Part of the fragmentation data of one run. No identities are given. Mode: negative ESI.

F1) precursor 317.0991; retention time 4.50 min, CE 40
+++, >33%:
112.9846
++, 8-33%:
142.0513	180.9145	217.9319	217.9576	300.9907
+, <8%:
180.9747	311.7675

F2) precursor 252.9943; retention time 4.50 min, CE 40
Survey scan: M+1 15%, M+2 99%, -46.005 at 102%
+++, >33%:
62.4850	71.1168	78.1127	79.1490	82.4280	86.7856	206.9936	226.4443

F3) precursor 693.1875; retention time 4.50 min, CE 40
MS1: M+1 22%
+++, >33%:
217.8679	301.0036
++, 8-33%:
200.9524	300.9705	510.8354	610.7276	653.3898

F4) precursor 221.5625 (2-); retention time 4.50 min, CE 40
+++, >33%:
153.0180	174.9202	192.9289
++, 8-33%:
52.9494	55.8624	59.0133	59.2951	77.0558	87.0017	100.0659	103.9201	114.1358	137.0234	202.9150

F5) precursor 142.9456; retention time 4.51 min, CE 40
+++, >33%:
62.3870	70.1339	79.0946	85.3253	90.9130

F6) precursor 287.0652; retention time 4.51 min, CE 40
+++, >33%:
157.0784	215.9595	219.0802	241.0860
++, 8-33%:
159.0433	161.8309	215.9852	218.9842	219.0583	256.9604

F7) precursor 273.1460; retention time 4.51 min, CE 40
+++, >33%:
218.0468	218.0726
++, 8-33%:
62.3722	98.6043	111.3734	112.5652	119.4536	138.1484	222.5530

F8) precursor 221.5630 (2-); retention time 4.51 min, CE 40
+++, >33%:
153.0190	174.9197	192.9286	216.5663	216.5920
++, 8-33%:
62.3854	71.3934	92.9951	101.0243	118.8992	125.9364	158.9246	300.9735	301.0038

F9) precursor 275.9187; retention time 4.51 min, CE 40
+++, >33%:
181.8984	216.5308	221.5684	221.5915
++, 8-33%:
56.3643	63.1124	74.5963	104.2908	161.2792	162.7131	216.5703	216.5928	221.6144	254.2446

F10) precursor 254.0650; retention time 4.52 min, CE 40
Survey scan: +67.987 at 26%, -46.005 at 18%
+++, >33%:
214.8876
++, 8-33%:
69.8989	254.0679
+, <8%:
159.0908	228.0435

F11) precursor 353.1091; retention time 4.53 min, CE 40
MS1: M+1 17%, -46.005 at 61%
+++, >33%:
118.9496	215.1642	215.2112	250.1832	300.9820	353.1090

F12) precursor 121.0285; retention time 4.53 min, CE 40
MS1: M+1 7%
+++, >33%:
121.0285
+, <8%:
62.4008	71.4818	80.4927	82.0425	97.2142

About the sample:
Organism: Triticum aestivum
Instrument: Thermo Q Exactive HF-X Orbitrap
Run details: method: negative polarity, C18; extract: 80% methanol; material: grain; strain: Zhengmai 7698; cultivar: ZM7698; chromatography: Reversed phase; Thermo Hypersil GOLD C18 (100 x 2.1mm, 1.9um)
Data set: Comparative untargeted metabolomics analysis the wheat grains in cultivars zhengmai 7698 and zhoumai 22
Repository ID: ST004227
